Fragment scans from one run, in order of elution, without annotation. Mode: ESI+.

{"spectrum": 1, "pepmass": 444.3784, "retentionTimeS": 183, "data": [[59.0629, 33], [184.0720, 3], [309.2058, 9], [310.2102, 20], [315.1779, 5], [323.2273, 29], [324.2252, 100], [325.2268, 6], [342.2368, 3], [383.2461, 2], [384.2473, 9], [384.2731, 8], [384.3049, 2], [408.3279, 3], [409.3162, 3], [427.3148, 2], [442.8544, 3], [444.3770, 89]]}

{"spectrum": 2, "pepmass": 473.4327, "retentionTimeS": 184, "data": [[88.1123, 84], [309.2213, 11], [413.2569, 22], [473.4350, 100]]}

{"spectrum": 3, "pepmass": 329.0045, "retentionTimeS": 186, "data": [[80.9744, 8], [95.0826, 1], [98.9838, 100], [174.9905, 38], [176.9898, 19], [208.9705, 2], [250.9964, 17], [252.1908, 5], [252.9981, 46], [270.1754, 2], [329.0046, 85]]}

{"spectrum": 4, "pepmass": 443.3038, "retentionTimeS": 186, "data": [[309.2091, 18], [323.2253, 100], [341.2385, 3], [383.2456, 22]]}

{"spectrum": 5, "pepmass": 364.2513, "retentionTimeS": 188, "data": [[57.0769, 2], [81.0714, 2], [83.0888, 2], [95.0881, 3], [109.1073, 2], [253.2556, 3], [254.2571, 4], [255.2602, 22], [273.2911, 2], [296.2910, 7], [323.2234, 100], [327.2875, 10], [328.2596, 4], [328.2873, 6], [329.2956, 79], [341.2354, 4], [346.2845, 13], [347.3042, 59]]}

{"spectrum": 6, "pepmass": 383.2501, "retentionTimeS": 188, "data": [[323.2250, 100], [341.2368, 4], [383.2538, 33]]}

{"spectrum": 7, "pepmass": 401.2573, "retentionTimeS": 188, "data": [[88.1166, 3], [112.0512, 9], [233.0364, 4], [311.2986, 5], [312.2988, 47], [323.2164, 72], [341.0977, 100]]}

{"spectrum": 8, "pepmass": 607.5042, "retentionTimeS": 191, "data": [[165.0932, 4], [323.2259, 73], [323.2611, 1], [391.1881, 4], [405.2209, 3], [435.2480, 4], [478.3282, 2], [607.4969, 100]]}

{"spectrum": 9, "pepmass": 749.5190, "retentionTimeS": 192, "data": [[212.9966, 2], [367.2736, 2], [391.2096, 6], [405.2246, 4], [437.2539, 5], [465.2520, 33], [615.4642, 19], [615.4901, 2], [629.4763, 22], [637.4932, 1], [689.4984, 100], [689.5577, 2], [705.4918, 2], [708.4744, 2], [711.5615, 2], [732.4112, 1], [749.5189, 88]]}

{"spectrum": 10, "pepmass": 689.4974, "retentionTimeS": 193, "data": [[184.0673, 5], [345.2257, 3], [405.2335, 2], [615.4631, 17], [629.4767, 100], [689.5024, 38]]}

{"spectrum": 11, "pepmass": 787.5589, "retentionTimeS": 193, "data": [[184.0720, 2], [309.2079, 20], [327.2261, 1], [383.2420, 8], [401.2534, 4], [401.2805, 1], [443.2670, 68], [443.3633, 2], [635.4926, 9], [653.4943, 4], [653.5164, 2], [653.5513, 1], [667.5190, 4], [695.4899, 1], [695.5414, 1], [727.4952, 2], [727.5414, 29], [787.5587, 100]]}

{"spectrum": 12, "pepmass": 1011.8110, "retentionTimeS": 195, "data": [[309.2111, 14], [323.2291, 4], [367.2739, 4], [401.2718, 12], [635.4796, 6], [635.4976, 16], [653.5080, 10], [667.4987, 43], [667.5261, 88], [727.5454, 8], [951.5950, 12], [951.6516, 9], [1011.8111, 100]]}

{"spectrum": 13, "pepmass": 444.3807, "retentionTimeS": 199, "data": [[59.0645, 24], [81.0721, 2], [185.1151, 5], [310.2169, 12], [315.1673, 5], [315.1779, 2], [323.2183, 15], [324.2207, 2], [324.2334, 3], [381.3734, 7], [427.3036, 11], [427.3116, 10], [427.3787, 2], [444.3824, 100]]}

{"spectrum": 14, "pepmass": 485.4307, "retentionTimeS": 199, "data": [[100.1100, 33], [344.2487, 3], [468.3387, 7], [485.4242, 100]]}

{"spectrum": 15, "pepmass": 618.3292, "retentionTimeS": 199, "data": [[558.3329, 3], [618.3358, 100]]}

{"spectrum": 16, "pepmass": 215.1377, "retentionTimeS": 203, "data": [[69.9618, 13], [71.9387, 16], [89.0304, 7], [89.0373, 17], [112.9215, 9], [113.9506, 100], [131.0823, 35], [131.0990, 10], [131.9605, 7], [139.0151, 6], [154.9329, 12], [154.9756, 76], [155.0750, 6], [173.0839, 5], [173.1256, 48], [173.1384, 9], [174.0108, 7], [198.1321, 14]]}

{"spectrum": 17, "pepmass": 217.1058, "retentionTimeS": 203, "data": [[98.9777, 74], [157.0206, 47], [169.1145, 5], [173.0842, 36], [217.1036, 100]]}

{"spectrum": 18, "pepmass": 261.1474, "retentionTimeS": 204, "data": [[98.9769, 100], [99.0121, 3], [99.9791, 64], [140.0023, 41], [140.9867, 16], [141.0056, 24], [141.0393, 26], [159.0312, 13], [159.9991, 34], [160.0375, 30], [160.0500, 9], [173.0959, 22], [201.0361, 14], [201.0638, 21], [201.1001, 14], [201.1201, 14], [244.1423, 11]]}

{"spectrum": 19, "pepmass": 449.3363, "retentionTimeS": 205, "data": [[59.0622, 24], [366.2256, 2], [449.3429, 100]]}

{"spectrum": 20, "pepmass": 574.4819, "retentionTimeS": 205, "data": [[135.1138, 4], [161.1267, 4], [265.2156, 7], [277.2166, 23], [279.2297, 18], [279.2491, 6], [291.2227, 5], [293.2120, 3], [415.3456, 4], [455.3546, 6], [473.3317, 4], [473.3701, 4], [487.3802, 10], [521.4400, 12], [539.4460, 19], [556.4460, 5], [557.4559, 100], [557.5001, 4]]}

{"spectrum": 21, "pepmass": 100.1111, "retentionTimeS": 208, "data": [[53.0400, 5], [55.0579, 100], [56.0521, 2], [58.0295, 2], [58.0674, 46], [58.0875, 2], [59.0527, 8], [71.9539, 2], [83.0887, 79], [100.1144, 80]]}

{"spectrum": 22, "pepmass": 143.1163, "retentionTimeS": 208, "data": [[57.0504, 2], [58.0722, 6], [59.0624, 47], [60.0460, 7], [60.0554, 9], [82.9988, 2], [83.0541, 2], [83.0905, 3], [84.0806, 22], [84.0885, 3], [100.0366, 2], [101.0365, 3], [101.0476, 4], [101.1081, 67], [102.0908, 33], [114.9488, 3], [143.1167, 100]]}

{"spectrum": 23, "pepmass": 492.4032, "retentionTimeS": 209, "data": [[100.1175, 5], [101.1145, 4], [102.1292, 100], [149.0201, 9], [167.0333, 3], [251.0531, 4], [307.1095, 19], [340.9771, 4], [363.1725, 39], [366.1783, 4], [391.2759, 7], [391.3035, 7], [411.0952, 5], [419.2298, 36], [475.2933, 49], [475.3220, 7], [475.3635, 6], [492.4014, 75]]}

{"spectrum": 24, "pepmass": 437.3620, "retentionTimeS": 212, "data": [[149.0176, 12], [150.0263, 18], [153.0556, 8], [166.1097, 4], [177.1313, 3], [221.2274, 4], [256.9594, 5], [256.9713, 8], [279.1590, 7], [280.1562, 4], [307.2317, 6], [383.3324, 5], [392.2793, 25], [392.2985, 7], [401.3429, 16], [419.3384, 11], [419.3578, 25], [437.3646, 100]]}

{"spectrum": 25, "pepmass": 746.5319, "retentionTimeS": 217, "data": [[184.0725, 26], [686.3601, 1], [728.5211, 100], [746.5283, 57]]}

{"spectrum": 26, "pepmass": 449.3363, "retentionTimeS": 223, "data": [[59.0624, 42], [84.0816, 1], [283.1314, 1], [366.2204, 7], [374.2114, 2], [388.9794, 3], [389.2523, 1], [407.2583, 1], [414.2926, 3], [449.3383, 100]]}

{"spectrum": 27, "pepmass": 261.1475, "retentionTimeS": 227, "data": [[98.9744, 100], [99.9791, 40], [99.9961, 6], [140.0006, 38], [141.0055, 18], [141.0388, 12], [158.9973, 25], [159.0329, 30], [159.9913, 5], [160.0004, 17], [160.0346, 22], [200.0785, 5], [200.9619, 5], [201.0539, 6], [201.0646, 6], [201.0970, 9], [204.1690, 7], [261.1470, 10]]}

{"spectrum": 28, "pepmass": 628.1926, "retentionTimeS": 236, "data": [[73.0480, 3], [207.0321, 9], [223.0619, 22], [241.0722, 4], [266.9975, 20], [281.0499, 17], [281.0743, 3], [297.0769, 6], [339.0429, 3], [341.0182, 20], [355.0691, 85], [371.0998, 100], [389.1160, 3], [429.0846, 16], [445.1202, 30], [593.1498, 4], [611.1563, 6], [628.1896, 77]]}

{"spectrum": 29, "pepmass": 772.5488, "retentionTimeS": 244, "data": [[184.0716, 21], [712.3834, 1], [754.5322, 100], [770.1028, 2], [772.5380, 90]]}

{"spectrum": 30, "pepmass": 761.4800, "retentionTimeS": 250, "data": [[179.1067, 5], [184.0746, 3], [187.1095, 1], [219.1742, 65], [619.3700, 1], [619.4009, 1], [657.4081, 2], [701.4097, 5], [743.5438, 7], [744.4537, 6], [761.4864, 100]]}

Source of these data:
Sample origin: Homo sapiens
Sample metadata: material: plasma
Study: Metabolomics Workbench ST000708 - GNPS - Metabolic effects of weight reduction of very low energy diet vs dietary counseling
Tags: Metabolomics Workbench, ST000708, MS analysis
